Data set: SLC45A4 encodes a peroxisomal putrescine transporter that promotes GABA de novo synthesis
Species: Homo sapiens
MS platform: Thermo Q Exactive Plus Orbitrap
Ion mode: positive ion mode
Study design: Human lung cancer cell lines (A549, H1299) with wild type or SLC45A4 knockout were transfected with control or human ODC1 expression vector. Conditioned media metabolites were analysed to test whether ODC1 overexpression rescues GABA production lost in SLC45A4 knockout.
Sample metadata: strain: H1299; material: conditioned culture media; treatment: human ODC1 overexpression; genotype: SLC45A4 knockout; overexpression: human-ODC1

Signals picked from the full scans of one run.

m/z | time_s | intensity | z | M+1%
550.916 | 128 | 2.3e5 | - | -
540.891 | 128 | 1.8e5 | - | -
478.860 | 128 | 1.5e5 | - | -
573.912 | 128 | 1.3e5 | - | -
668.823 | 128 | 1.3e5 | - | -
577.913 | 128 | 1.2e5 | - | -
225.072 | 128 | 9.5e4 | - | -
533.888 | 128 | 7.5e4 | - | -
583.896 | 128 | 6.0e4 | - | -
183.102 | 128 | 5.0e4 | - | -
223.059 | 128 | 5.0e4 | - | -
139.018 | 128 | 4.8e4 | - | -
564.890 | 128 | 4.8e4 | - | -
539.883 | 128 | 1.9e5 | - | -
567.942 | 128 | 1.6e5 | - | -
595.915 | 128 | 1.4e5 | 1 | 43
593.938 | 128 | 1.4e5 | - | -
206.078 | 128 | 1.4e5 | - | -
495.869 | 128 | 1.3e5 | - | -
574.914 | 128 | 1.2e5 | - | -
586.964 | 128 | 9.7e4 | - | -
617.888 | 128 | 8.9e4 | - | -
610.931 | 128 | 8.5e4 | - | -
591.939 | 128 | 8.4e4 | - | -
685.849 | 128 | 8.4e4 | - | -
616.918 | 128 | 5.3e4 | - | -
828.678 | 128 | 4.9e4 | - | -
403.101 | 128 | 4.8e4 | - | -
218.023 | 129 | 4.6e4 | - | -
253.045 | 129 | 6.5e4 | - | -
200.034 | 130 | 1.2e5 | - | -
180.979 | 130 | 7.3e4 | - | -
254.124 | 130 | 4.7e4 | - | -
226.144 | 131 | 4.6e4 | - | -
184.046 | 132 | 6.7e4 | - | -
115.123 | 132 | 9.8e4 | - | -
256.014 | 133 | 1.7e5 | - | -
577.872 | 133 | 1.3e5 | - | -
518.820 | 133 | 1.1e5 | - | -
583.896 | 133 | 6.6e4 | - | -
281.096 | 133 | 5.0e4 | - | -
581.916 | 133 | 4.5e4 | - | -
612.941 | 133 | 2.4e5 | - | -
574.913 | 133 | 1.5e5 | - | -
610.932 | 133 | 1.4e5 | - | -
593.938 | 133 | 1.4e5 | - | -
591.938 | 133 | 1.3e5 | - | -
512.896 | 133 | 1.1e5 | - | -
620.885 | 133 | 1.1e5 | - | -
657.945 | 133 | 9.1e4 | - | -
556.886 | 133 | 9.1e4 | - | -
799.766 | 133 | 6.9e4 | - | -
616.942 | 133 | 6.9e4 | - | -
616.918 | 133 | 4.8e4 | - | -
828.677 | 133 | 4.8e4 | - | -
564.891 | 133 | 4.7e4 | - | -
550.915 | 134 | 2.0e5 | - | -
573.912 | 134 | 1.3e5 | - | -
536.886 | 134 | 1.3e5 | - | -
533.887 | 134 | 7.5e4 | - | -
685.849 | 134 | 7.4e4 | - | -
628.383 | 134 | 3.0e5 | - | -
606.370 | 134 | 2.9e5 | 2 | 60
562.846 | 134 | 1.7e5 | 2 | 35
496.305 | 134 | 1.4e5 | - | -
474.292 | 134 | 1.0e5 | 2 | 50
228.196 | 134 | 4.6e4 | - | -
402.212 | 134 | 4.5e4 | - | -
584.357 | 134 | 2.9e5 | 2 | 55
540.331 | 134 | 2.1e5 | 2 | 60
518.318 | 134 | 2.0e5 | 1 | 19
452.278 | 134 | 6.5e4 | - | -
240.152 | 135 | 4.5e4 | - | -
222.005 | 136 | 2.4e5 | - | -
496.806 | 136 | 6.8e4 | - | -
291.253 | 136 | 4.6e4 | - | -
562.344 | 136 | 2.5e5 | - | -
650.396 | 136 | 2.3e5 | 2 | 67
628.885 | 136 | 1.9e5 | 2 | 38
672.409 | 136 | 1.8e5 | 2 | 74
694.422 | 136 | 1.5e5 | 2 | 62
738.449 | 136 | 6.5e4 | - | -
276.003 | 136 | 5.5e4 | - | -
716.435 | 136 | 9.4e4 | 2 | 77
600.923 | 136 | 6.2e4 | - | -
204.102 | 136 | 4.6e4 | - | -
248.170 | 137 | 6.6e4 | - | -
262.982 | 138 | 4.7e4 | - | -
167.093 | 139 | 1.7e5 | - | -
134.060 | 139 | 6.7e4 | - | -
673.412 | 142 | 5.3e4 | - | -
229.987 | 142 | 4.8e4 | - | -
345.931 | 142 | 4.9e4 | - | -
616.918 | 142 | 4.5e4 | - | -
478.860 | 143 | 1.7e5 | - | -
593.938 | 143 | 1.7e5 | - | -
668.823 | 143 | 1.4e5 | 1 | 31
589.962 | 143 | 1.3e5 | - | -
586.964 | 143 | 1.2e5 | - | -
685.849 | 143 | 1.1e5 | - | -
738.950 | 143 | 5.2e4 | - | -
573.912 | 143 | 1.5e5 | - | -
657.945 | 143 | 8.3e4 | - | -
533.887 | 143 | 8.3e4 | - | -
550.915 | 144 | 2.6e5 | - | -
612.941 | 144 | 2.4e5 | 1 | 44
540.891 | 144 | 2.0e5 | 1 | 20
567.942 | 144 | 1.8e5 | - | -
574.913 | 144 | 1.7e5 | 1 | 31
577.913 | 144 | 1.6e5 | - | -
591.938 | 144 | 1.5e5 | 1 | 32
610.932 | 144 | 1.4e5 | - | -
512.896 | 144 | 1.4e5 | - | -
577.872 | 144 | 1.3e5 | - | -
495.869 | 144 | 1.3e5 | - | -
199.039 | 144 | 1.2e5 | - | -
556.886 | 144 | 1.1e5 | - | -
617.887 | 144 | 9.7e4 | - | -
596.916 | 144 | 8.4e4 | - | -
593.904 | 144 | 8.1e4 | - | -
239.089 | 144 | 6.7e4 | - | -
828.678 | 144 | 6.4e4 | - | -
564.890 | 144 | 6.1e4 | - | -
183.062 | 144 | 5.8e4 | - | -
930.709 | 144 | 5.8e4 | - | -
452.278 | 144 | 4.7e4 | - | -
583.896 | 144 | 4.5e4 | - | -
799.766 | 144 | 5.8e4 | - | -
74.061 | 144 | 4.9e4 | - | -
280.954 | 144 | 8.4e4 | - | -
312.165 | 144 | 4.7e4 | - | -
258.030 | 147 | 5.1e4 | - | -
430.265 | 147 | 4.8e4 | - | -
403.101 | 149 | 5.1e4 | - | -
573.912 | 149 | 1.6e5 | - | -
577.872 | 149 | 1.2e5 | - | -
685.849 | 149 | 8.5e4 | - | -
799.766 | 149 | 6.5e4 | - | -
600.922 | 149 | 6.1e4 | - | -
342.239 | 149 | 5.5e4 | - | -
612.941 | 149 | 2.3e5 | 1 | 39
550.915 | 149 | 2.2e5 | - | -
540.890 | 149 | 2.1e5 | - | -
574.913 | 149 | 1.7e5 | - | -
668.823 | 149 | 1.6e5 | - | -
512.896 | 149 | 1.3e5 | - | -
586.964 | 149 | 1.2e5 | - | -
617.887 | 149 | 1.0e5 | - | -
533.887 | 149 | 8.5e4 | - | -
828.677 | 149 | 5.5e4 | - | -
523.863 | 149 | 4.9e4 | - | -
593.938 | 150 | 1.5e5 | 1 | 23
591.938 | 150 | 1.3e5 | - | -
242.053 | 150 | 5.4e4 | - | -
583.896 | 150 | 4.6e4 | - | -
256.014 | 150 | 1.9e5 | - | -
478.860 | 150 | 1.5e5 | - | -
610.931 | 150 | 1.3e5 | - | -
324.275 | 150 | 5.1e4 | - | -
368.425 | 150 | 4.6e4 | - | -
495.869 | 150 | 1.2e5 | - | -
596.916 | 150 | 7.1e4 | - | -
167.082 | 150 | 5.7e4 | - | -
345.931 | 150 | 5.2e4 | - | -
580.910 | 151 | 2.0e5 | - | -
567.942 | 151 | 1.6e5 | - | -
577.913 | 151 | 1.5e5 | - | -
556.886 | 151 | 9.4e4 | - | -
616.942 | 151 | 8.2e4 | - | -
657.945 | 151 | 7.7e4 | - | -
593.904 | 151 | 7.2e4 | - | -
564.890 | 151 | 5.9e4 | - | -
254.124 | 151 | 4.6e4 | - | -
616.918 | 151 | 4.5e4 | - | -
140.068 | 152 | 4.9e4 | - | -
150.055 | 152 | 1.3e5 | - | -
203.934 | 152 | 6.7e4 | - | -
258.030 | 154 | 4.8e4 | - | -
229.987 | 156 | 5.0e4 | - | -
241.973 | 156 | 6.1e4 | - | -
253.045 | 156 | 4.6e4 | - | -
399.178 | 157 | 4.7e4 | - | -
202.001 | 157 | 1.8e5 | - | -
577.872 | 157 | 1.4e5 | - | -
198.186 | 157 | 5.0e4 | - | -
612.941 | 158 | 3.0e5 | 1 | 39
550.915 | 158 | 2.7e5 | 1 | 14
591.938 | 158 | 2.3e5 | 1 | 27
567.942 | 158 | 1.9e5 | - | -
668.823 | 158 | 1.4e5 | 1 | 26
242.023 | 158 | 1.2e5 | - | -
600.922 | 158 | 7.6e4 | - | -
616.918 | 158 | 5.3e4 | - | -
606.872 | 158 | 5.1e4 | - | -
930.710 | 158 | 5.0e4 | - | -
610.932 | 158 | 2.5e5 | - | -
574.912 | 158 | 2.2e5 | 1 | 28
540.890 | 158 | 2.0e5 | - | -
573.912 | 158 | 1.8e5 | - | -
595.915 | 158 | 1.6e5 | 1 | 49
